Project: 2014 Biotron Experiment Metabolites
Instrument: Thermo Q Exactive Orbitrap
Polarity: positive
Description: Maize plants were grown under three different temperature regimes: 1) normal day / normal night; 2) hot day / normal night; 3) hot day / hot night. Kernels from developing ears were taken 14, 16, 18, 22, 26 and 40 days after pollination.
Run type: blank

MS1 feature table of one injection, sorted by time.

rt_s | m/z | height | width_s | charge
885 | 126.0777 | 1.3e5 | 10 | -
885 | 207.1748 | 4.0e4 | 5 | -
886 | 298.2741 | 7.3e4 | 9 | -
886 | 163.1231 | 4.1e4 | 12 | -
886 | 210.1026 | 4.5e4 | 88 | -
887 | 809.0874 | 3.9e4 | 9 | -
887 | 403.2485 | 9.8e4 | 9 | -
887 | 701.5535 | 4.5e4 | 36 | -
887 | 101.0605 | 8.8e4 | 5 | -
887 | 443.2411 | 7.2e4 | 10 | -
887 | 336.3260 | 3.9e4 | 7 | -
887 | 273.2062 | 3.6e4 | 4 | -
888 | 666.4332 | 6.0e4 | 4 | -
888 | 147.0668 | 6.0e4 | 27 | -
888 | 177.1024 | 3.6e4 | 4 | -
888 | 89.5072 | 2.0e5 | 3 | -
888 | 82.0661 | 3.6e4 | 24 | -
889 | 206.1666 | 1.3e5 | 5 | -
889 | 429.3187 | 6.1e4 | 5 | -
889 | 212.0530 | 4.0e4 | 4 | -
889 | 424.3631 | 1.4e5 | 4 | 1
889 | 310.2380 | 1.7e5 | 5 | 1
890 | 126.0778 | 1.3e5 | 14 | -
891 | 436.2700 | 4.3e4 | 5 | -
891 | 178.0977 | 3.8e4 | 16 | -
891 | 113.0827 | 3.7e4 | 27 | -
891 | 175.1234 | 3.7e4 | 19 | -
891 | 149.0235 | 2.3e5 | 7 | 1
891 | 313.1438 | 2.0e5 | 4 | 1
892 | 205.0863 | 1.7e5 | 5 | 1
892 | 295.2267 | 1.3e5 | 7 | -
892 | 89.5072 | 2.1e5 | 4 | -
892 | 441.2253 | 3.7e4 | 4 | -
892 | 190.0502 | 3.7e4 | 5 | -
893 | 297.2422 | 3.8e5 | 5 | 1
893 | 317.2089 | 4.7e4 | 5 | -
894 | 312.2535 | 9.2e4 | 6 | -
894 | 113.5179 | 3.9e4 | 13 | -
894 | 380.3366 | 1.8e5 | 4 | 1
894 | 363.3106 | 4.7e4 | 4 | -
895 | 385.2920 | 8.2e4 | 5 | -
895 | 83.0811 | 2.3e5 | 4 | -
895 | 83.0524 | 1.8e5 | 3 | -
895 | 83.0793 | 8.5e4 | 2 | -
896 | 89.5073 | 1.9e5 | 3 | -
896 | 83.0405 | 1.6e5 | 4 | -
896 | 83.0418 | 1.7e5 | 6 | -
896 | 228.2324 | 1.1e5 | 6 | -
896 | 253.2162 | 5.6e4 | 5 | -
897 | 271.2273 | 8.9e4 | 5 | -
897 | 83.0447 | 8.9e4 | 6 | -
897 | 101.0607 | 8.4e4 | 7 | -
898 | 402.3576 | 1.2e5 | 10 | -
898 | 480.1573 | 6.5e4 | 4 | -
898 | 485.1130 | 5.3e4 | 3 | -
898 | 376.3186 | 4.0e4 | 7 | -
898 | 336.3261 | 1.0e5 | 7 | 1
898 | 83.0724 | 6.6e4 | 1 | -
898 | 463.1313 | 5.7e4 | 5 | -
898 | 445.1211 | 3.8e4 | 4 | -
899 | 350.3268 | 6.7e4 | 9 | -
899 | 319.2841 | 8.8e4 | 5 | -
899 | 178.0980 | 4.1e4 | 9 | -
899 | 411.3451 | 3.6e4 | 9 | -
900 | 162.1028 | 1.3e5 | 154 | -
900 | 341.2662 | 1.2e5 | 5 | -
900 | 336.3109 | 2.2e5 | 4 | 1
900 | 702.2153 | 4.6e4 | 5 | -
900 | 406.3894 | 3.7e4 | 8 | -
900 | 167.0931 | 3.8e4 | 33 | -
901 | 97.0516 | 3.7e4 | 32 | -
901 | 209.1904 | 3.9e4 | 6 | -
903 | 414.2369 | 4.2e4 | 9 | -
903 | 344.3163 | 6.5e4 | 4 | -
903 | 399.2512 | 3.8e4 | 4 | -
903 | 113.5179 | 3.6e4 | 6 | -
903 | 89.5072 | 1.9e5 | 1 | -
904 | 449.3047 | 4.4e4 | 13 | -
904 | 85.0673 | 4.1e4 | 13 | -
904 | 413.2330 | 1.4e5 | 13 | -
904 | 392.2553 | 5.9e4 | 10 | -
905 | 176.1184 | 6.9e4 | 125 | -
905 | 154.0977 | 5.8e4 | 31 | -
905 | 525.3757 | 4.1e4 | 5 | -
905 | 254.2483 | 3.0e5 | 6 | 1
905 | 305.2479 | 7.3e4 | 4 | -
905 | 796.5832 | 4.2e4 | 7 | -
905 | 413.2791 | 3.9e4 | 4 | -
905 | 353.2449 | 3.9e4 | 5 | -
906 | 102.5361 | 6.5e4 | 13 | -
906 | 299.2584 | 6.4e4 | 6 | -
906 | 314.2693 | 4.3e4 | 6 | -
906 | 126.0777 | 1.2e5 | 15 | -
906 | 89.5072 | 2.1e5 | 3 | -
906 | 524.3717 | 1.5e5 | 6 | -
906 | 275.2585 | 6.0e4 | 3 | -
906 | 331.2630 | 5.8e4 | 4 | -
906 | 726.5431 | 3.8e4 | 52 | -
907 | 130.5220 | 4.8e4 | 5 | -
907 | 291.2322 | 3.7e4 | 11 | -
907 | 298.2461 | 3.7e4 | 10 | -
908 | 89.5071 | 1.8e5 | 2 | -
908 | 209.1901 | 7.1e4 | 5 | -
909 | 152.0933 | 3.8e4 | 14 | -
909 | 357.8036 | 3.8e4 | 3 | -
910 | 89.5072 | 2.1e5 | 4 | -
911 | 273.2213 | 3.6e4 | 7 | -
911 | 113.1078 | 9.7e4 | 5 | -
911 | 138.0553 | 6.2e4 | 6 | -
911 | 141.0912 | 6.2e4 | 7 | -
911 | 168.0658 | 5.4e4 | 2 | -
911 | 113.0602 | 3.1e5 | 2 | -
911 | 99.0448 | 3.0e5 | 3 | -
911 | 110.0606 | 1.9e5 | 5 | -
911 | 137.0599 | 1.9e5 | 2 | -
911 | 97.0655 | 1.8e5 | 4 | -
911 | 124.0762 | 1.5e5 | 4 | -
911 | 96.0450 | 1.4e5 | 4 | -
911 | 83.0502 | 1.3e5 | 4 | -
911 | 151.0754 | 1.1e5 | 2 | -
911 | 123.0809 | 1.1e5 | 3 | -
911 | 136.0759 | 5.3e4 | 11 | -
911 | 112.0398 | 4.1e4 | 18 | -
911 | 95.0498 | 3.8e4 | 3 | -
912 | 83.0525 | 1.6e5 | 2 | -
912 | 403.2333 | 8.0e4 | 5 | -
912 | 425.2147 | 5.6e4 | 5 | -
912 | 83.0815 | 1.9e5 | 2 | -
912 | 83.0771 | 9.3e4 | 2 | -
912 | 798.0948 | 4.1e4 | 4 | -
912 | 188.1185 | 3.7e4 | 10 | -
913 | 346.2714 | 4.1e4 | 3 | -
913 | 199.1696 | 2.8e5 | 5 | 1
913 | 129.1277 | 4.8e4 | 4 | -
913 | 163.0868 | 3.6e4 | 11 | -
913 | 112.0955 | 3.8e4 | 3 | -
914 | 85.0678 | 5.0e4 | 7 | -
914 | 90.5265 | 4.2e4 | 16 | -
915 | 796.5827 | 4.1e4 | 4 | -
915 | 352.3209 | 8.5e4 | 5 | -
915 | 298.2744 | 3.8e4 | 6 | -
916 | 89.5071 | 2.3e5 | 6 | -
916 | 370.3319 | 6.1e4 | 4 | -
916 | 149.0236 | 3.7e4 | 5 | -
916 | 753.5880 | 3.9e4 | 31 | -
916 | 371.1833 | 9.2e4 | 4 | -
916 | 366.2277 | 4.0e4 | 5 | -
917 | 349.2007 | 8.2e4 | 4 | -
917 | 428.3734 | 4.0e4 | 8 | -
918 | 391.2514 | 2.6e5 | 10 | -
918 | 190.1089 | 3.9e4 | 17 | -
918 | 449.3049 | 4.8e4 | 9 | -
918 | 85.0678 | 4.2e4 | 3 | -
919 | 340.2844 | 5.2e4 | 6 | -
919 | 185.0824 | 4.1e4 | 3 | -
920 | 230.1404 | 3.6e4 | 14 | -
921 | 285.2792 | 6.4e4 | 5 | -
921 | 300.2902 | 4.4e4 | 4 | -
921 | 350.3052 | 4.2e4 | 3 | -
921 | 126.0776 | 1.1e5 | 3 | -
921 | 443.2409 | 5.5e4 | 4 | -
922 | 83.0530 | 2.5e5 | 2 | -
922 | 83.0768 | 1.1e5 | 1 | -
922 | 89.5071 | 2.2e5 | 2 | -
922 | 125.0964 | 7.4e4 | 7 | -
922 | 176.0932 | 4.4e4 | 12 | -
922 | 438.2849 | 3.7e4 | 3 | -
922 | 110.5222 | 2.9e5 | 54 | -
922 | 332.3311 | 7.6e4 | 102 | 1
922 | 151.0618 | 3.8e4 | 9 | -
922 | 199.0979 | 3.7e4 | 12 | -
923 | 405.2668 | 5.1e4 | 12 | -
923 | 201.1134 | 3.9e4 | 10 | -
923 | 223.2059 | 1.3e5 | 4 | -
923 | 83.0446 | 9.5e4 | 5 | -
923 | 183.2110 | 4.3e4 | 34 | -
923 | 110.0799 | 3.7e4 | 8 | -
923 | 83.0771 | 1.1e5 | 5 | -
923 | 172.0870 | 3.9e4 | 13 | -
923 | 818.5901 | 3.8e4 | 18 | -
924 | 126.0777 | 1.2e5 | 9 | -
924 | 876.5694 | 8.1e4 | 126 | -
924 | 82.0661 | 3.8e4 | 6 | -
924 | 217.1049 | 3.6e4 | 11 | -
924 | 123.0920 | 4.2e5 | 230 | -
924 | 263.2372 | 4.7e4 | 8 | -
924 | 830.5663 | 4.0e4 | 18 | -
924 | 180.1135 | 3.9e4 | 27 | -
924 | 191.1292 | 3.8e4 | 9 | -
924 | 301.2196 | 3.8e4 | 6 | -
924 | 840.6225 | 3.6e4 | 23 | -
924 | 101.0826 | 5.9e4 | 4 | -
924 | 372.3474 | 5.1e4 | 13 | -
925 | 163.1231 | 3.7e4 | 19 | -
925 | 89.5071 | 2.1e5 | 2 | -
925 | 281.2668 | 1.6e5 | 13 | -
925 | 505.4493 | 8.6e4 | 106 | -
925 | 429.2615 | 8.4e4 | 5 | 1
925 | 438.3792 | 4.7e4 | 5 | -
925 | 152.0933 | 3.8e4 | 13 | -
